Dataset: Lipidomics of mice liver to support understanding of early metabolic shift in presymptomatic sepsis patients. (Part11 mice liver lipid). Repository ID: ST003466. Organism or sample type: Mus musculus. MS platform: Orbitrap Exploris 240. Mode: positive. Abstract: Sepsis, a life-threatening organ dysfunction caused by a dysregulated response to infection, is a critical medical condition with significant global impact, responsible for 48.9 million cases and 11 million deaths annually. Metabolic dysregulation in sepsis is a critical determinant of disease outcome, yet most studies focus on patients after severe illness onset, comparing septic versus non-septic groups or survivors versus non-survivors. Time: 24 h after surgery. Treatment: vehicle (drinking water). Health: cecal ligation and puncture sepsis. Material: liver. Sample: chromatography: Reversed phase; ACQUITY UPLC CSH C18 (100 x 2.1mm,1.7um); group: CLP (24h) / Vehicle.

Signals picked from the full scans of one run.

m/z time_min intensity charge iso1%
939.544 6.99 5.3e5 1 67
989.551 6.99 4.5e5 1 93
906.509 6.99 4.3e5 1 68
1293.353 6.99 4.2e5 2 148
885.551 6.99 4.2e5 2 132
702.214 6.99 3.9e5 - -
853.538 6.99 3.5e5 - -
900.556 6.99 3.2e5 - -
905.671 6.99 3.1e5 - -
952.534 6.99 3.0e5 - -
890.638 7.00 6.0e5 1 66
752.522 7.00 4.7e5 - -
912.523 7.00 4.4e5 - -
853.062 7.00 2.4e5 - -
686.217 7.00 2.2e5 - -
874.491 7.01 7.7e5 1 46
670.242 7.01 2.0e5 - -
792.592 7.02 8.4e5 1 67
858.599 7.02 8.2e5 1 65
236.168 7.02 2.8e5 - -
702.507 7.03 2.3e5 - -
432.281 7.03 2.1e5 - -
558.421 7.03 1.9e5 - -
714.507 7.04 4.9e5 1 70
753.526 7.04 1.9e5 - -
758.223 7.04 1.6e5 - -
590.477 7.04 1.6e5 - -
463.130 7.07 1.7e5 - -
778.231 7.07 1.7e5 - -
282.905 7.08 2.6e5 - -
512.415 7.08 1.7e5 - -
662.232 7.08 1.5e5 - -
288.922 7.11 2.1e5 - -
445.120 7.12 2.0e5 1 48
350.892 7.12 1.7e5 - -
816.505 7.12 1.6e5 - -
667.176 7.13 4.0e5 1 63
785.285 7.13 1.7e5 - -
800.323 7.14 6.2e5 1 67
786.309 7.14 3.8e5 1 63
790.248 7.14 2.6e5 - -
772.292 7.15 1.9e6 1 73
836.200 7.15 2.0e5 - -
371.240 7.16 4.9e5 - -
754.536 7.18 1.9e6 - -
492.478 7.18 4.7e5 - -
761.201 7.18 4.5e5 1 78
760.199 7.18 4.5e5 - -
297.082 7.18 2.6e5 - -
814.535 7.19 7.3e5 - -
537.166 7.20 1.6e6 - -
925.514 7.20 1.4e6 - -
780.551 7.20 9.2e5 - -
802.042 7.23 1.2e6 - -
866.525 7.23 1.1e6 - -
822.526 7.24 1.3e6 - -
410.761 7.24 1.3e6 - -
227.451 7.26 1.5e6 - -
801.545 7.27 1.5e6 - -
704.524 7.28 2.0e6 - -
227.448 7.30 1.5e6 - -
793.518 7.30 1.3e6 - -
783.994 7.30 1.3e6 - -
794.562 7.32 1.5e6 - -
1184.308 7.32 8.7e5 - -
803.477 7.33 8.7e5 - -
818.569 7.34 1.6e6 - -
728.523 7.35 9.8e5 - -
866.523 7.36 1.0e6 - -
224.128 7.38 8.7e5 - -
819.574 7.38 6.9e5 - -
817.559 7.38 4.9e5 2 144
371.101 7.38 4.8e5 - -
300.145 7.39 4.3e5 - -
828.553 7.40 6.0e5 - -
371.240 7.40 4.3e5 - -
815.052 7.41 2.7e5 - -
680.481 7.41 2.4e5 - -
898.554 7.43 4.5e5 - -
611.465 7.43 3.6e5 - -
851.252 7.43 3.6e5 - -
702.214 7.43 2.9e5 - -
776.232 7.43 2.5e5 - -
809.508 7.44 9.3e5 - -
892.538 7.44 6.4e5 - -
842.567 7.44 6.3e5 - -
817.266 7.44 4.8e5 - -
360.362 7.44 4.7e5 - -
831.066 7.44 4.2e5 - -
389.397 7.44 2.9e5 - -
908.293 7.45 7.7e5 - -
818.266 7.45 6.7e5 - -
558.486 7.45 5.5e5 - -
816.263 7.45 5.4e5 - -
578.523 7.45 4.4e5 - -
423.770 7.45 3.4e5 - -
880.262 7.46 1.5e6 1 68
518.493 7.47 8.6e5 - -
202.149 7.47 5.8e5 - -
749.532 7.48 1.1e6 - -
